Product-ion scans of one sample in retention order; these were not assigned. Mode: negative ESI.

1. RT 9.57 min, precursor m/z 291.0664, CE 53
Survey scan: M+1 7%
'59.0256','742'
'80.9657','9999'
'91.9926','1315'
'123.8289','1371'
'164.2110','983'
'193.2360','1131'
'241.0374','1033'
'291.0648','1033'

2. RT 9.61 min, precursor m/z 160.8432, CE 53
'128.0052','56'
'151.1668','64'
'160.8435','9999'

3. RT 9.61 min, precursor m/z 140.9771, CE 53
'63.4347','7758'
'77.7167','9857'
'86.7345','9481'
'87.5178','8305'
'91.9899','9999'

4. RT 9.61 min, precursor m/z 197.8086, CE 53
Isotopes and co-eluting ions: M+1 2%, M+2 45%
'52.9551','381'
'160.8433','4543'
'162.8404','9999'
'197.8088','3208'

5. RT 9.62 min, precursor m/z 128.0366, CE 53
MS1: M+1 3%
'51.1472','391'
'59.2261','483'
'74.0667','552'
'79.2121','550'
'122.7654','584'
'128.0368','9999'

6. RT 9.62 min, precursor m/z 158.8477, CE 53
'68.9960','1054'
'91.9916','1556'
'93.9163','854'
'94.1241','909'
'118.1563','1019'
'158.8479','9999'

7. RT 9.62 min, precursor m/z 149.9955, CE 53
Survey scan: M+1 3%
'58.5761','4829'
'63.9625','7011'
'64.0553','5766'
'64.6057','5746'
'149.9954','9999'

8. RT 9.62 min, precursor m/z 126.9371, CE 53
'70.2773','970'
'81.0607','1020'
'82.9466','9999'
'83.2928','1003'
'91.9920','1380'
'98.1844','1041'
'100.4098','1044'

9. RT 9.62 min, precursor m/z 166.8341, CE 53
'61.9217','1472'
'68.9959','1985'
'91.9880','1710'
'91.9929','2839'
'160.9077','1680'
'166.8342','9999'

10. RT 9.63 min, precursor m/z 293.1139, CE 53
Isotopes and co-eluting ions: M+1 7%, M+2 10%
'50.0268','3869'
'50.9219','4887'
'91.9900','9999'
'169.0664','6616'
'293.1135','7626'

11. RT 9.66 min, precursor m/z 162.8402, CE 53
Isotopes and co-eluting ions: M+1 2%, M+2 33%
'59.9511','60'
'91.9921','138'
'162.8406','9999'

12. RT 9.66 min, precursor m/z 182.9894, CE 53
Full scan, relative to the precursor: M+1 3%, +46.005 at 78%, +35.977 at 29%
'68.9959','9999'
'112.9872','2734'

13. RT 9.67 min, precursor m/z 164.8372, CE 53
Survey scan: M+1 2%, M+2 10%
'58.8695','164'
'59.8653','191'
'91.9925','327'
'94.0213','198'
'120.5608','182'
'143.3938','217'
'164.8373','9999'

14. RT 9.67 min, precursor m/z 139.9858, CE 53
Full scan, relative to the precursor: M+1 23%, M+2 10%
'65.0448','473'
'91.9909','1084'
'95.9355','9999'
'139.9858','4096'

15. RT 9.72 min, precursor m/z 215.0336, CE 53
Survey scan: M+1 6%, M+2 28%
'58.4542','7197'
'58.7744','7353'
'58.9870','7118'
'59.0136','9789'
'61.0975','7841'
'83.5857','7748'
'115.7923','8193'
'134.5699','9999'
'170.9699','8842'

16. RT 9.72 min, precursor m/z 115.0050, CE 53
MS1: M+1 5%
'52.7547','1456'
'60.5344','1520'
'71.0139','9999'
'87.0096','2717'
'91.9910','4489'
'106.4619','2219'
'107.6516','1838'

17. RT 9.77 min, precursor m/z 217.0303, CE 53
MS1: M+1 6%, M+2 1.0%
'73.0413','921'
'130.0887','9999'
'143.1206','2932'
'156.1711','1105'
'187.1098','3764'

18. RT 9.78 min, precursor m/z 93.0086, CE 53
'65.0147','9984'
'93.0103','9999'

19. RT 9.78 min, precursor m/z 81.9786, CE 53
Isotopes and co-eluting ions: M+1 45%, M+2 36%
'50.5107','8647'
'52.3040','9999'
'66.6053','9955'

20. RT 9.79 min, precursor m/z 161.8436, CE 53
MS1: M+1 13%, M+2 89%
'60.0785','1506'
'72.9792','1446'
'91.9918','2524'
'161.8438','9999'

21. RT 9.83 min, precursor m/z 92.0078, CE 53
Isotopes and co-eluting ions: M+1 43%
'90.1758','9999'

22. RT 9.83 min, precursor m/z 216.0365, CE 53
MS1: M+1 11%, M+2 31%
'58.0481','6147'
'73.0536','6679'
'86.8867','7216'
'90.8612','8090'
'91.9897','9999'
'119.8854','7597'

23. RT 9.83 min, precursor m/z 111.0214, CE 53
'50.9970','974'
'83.0150','1249'
'83.9064','1211'
'91.9912','1377'
'98.9980','1323'
'100.0679','1276'
'104.9556','1240'
'111.0216','9999'

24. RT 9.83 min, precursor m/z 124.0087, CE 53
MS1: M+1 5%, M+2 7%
'72.0477','296'
'79.9578','4665'
'80.9656','9999'
'87.9790','339'
'91.9922','679'
'111.9224','322'
'124.0089','1658'

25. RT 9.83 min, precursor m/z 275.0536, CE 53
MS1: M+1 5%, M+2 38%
'59.0139','9999'
'61.0799','3022'
'82.9547','4704'
'91.9928','5092'
'146.0243','3132'
'155.9756','3859'
'221.1395','3608'

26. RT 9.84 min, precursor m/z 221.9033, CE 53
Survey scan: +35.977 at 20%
'91.9874','3935'
'91.9925','6420'
'99.9266','7543'
'118.9014','9999'
'194.8543','3857'
'209.2383','3252'

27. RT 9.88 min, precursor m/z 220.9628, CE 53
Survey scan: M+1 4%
'58.9921','415'
'68.9959','9999'
'91.9916','541'
'112.9870','1861'
'182.9890','765'
'211.8409','576'

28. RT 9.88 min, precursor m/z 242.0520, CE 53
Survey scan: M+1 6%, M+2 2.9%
'61.9883','9999'

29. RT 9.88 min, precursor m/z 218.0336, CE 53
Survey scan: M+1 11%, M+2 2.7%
'55.4110','4941'
'55.9028','5117'
'66.8014','5229'
'66.8614','5292'
'67.4884','4829'
'91.9918','9999'
'190.7065','6396'

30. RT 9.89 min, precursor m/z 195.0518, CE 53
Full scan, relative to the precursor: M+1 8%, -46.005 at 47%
'59.0138','9999'
'71.0140','7089'
'73.0187','4314'
'97.8651','5229'

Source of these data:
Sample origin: Mus musculus
Mass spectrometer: Thermo Q Exactive Orbitrap
This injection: material: duodenum intestinal content; treatment: vehicle (saline); time: 4 h after injection; treatment group: Vehicle; chromatography: HILIC; Merck SeQuant ZIC-HILIC (150 x 2.1 mm, 5 µm); sample source: Intestinal content
Title: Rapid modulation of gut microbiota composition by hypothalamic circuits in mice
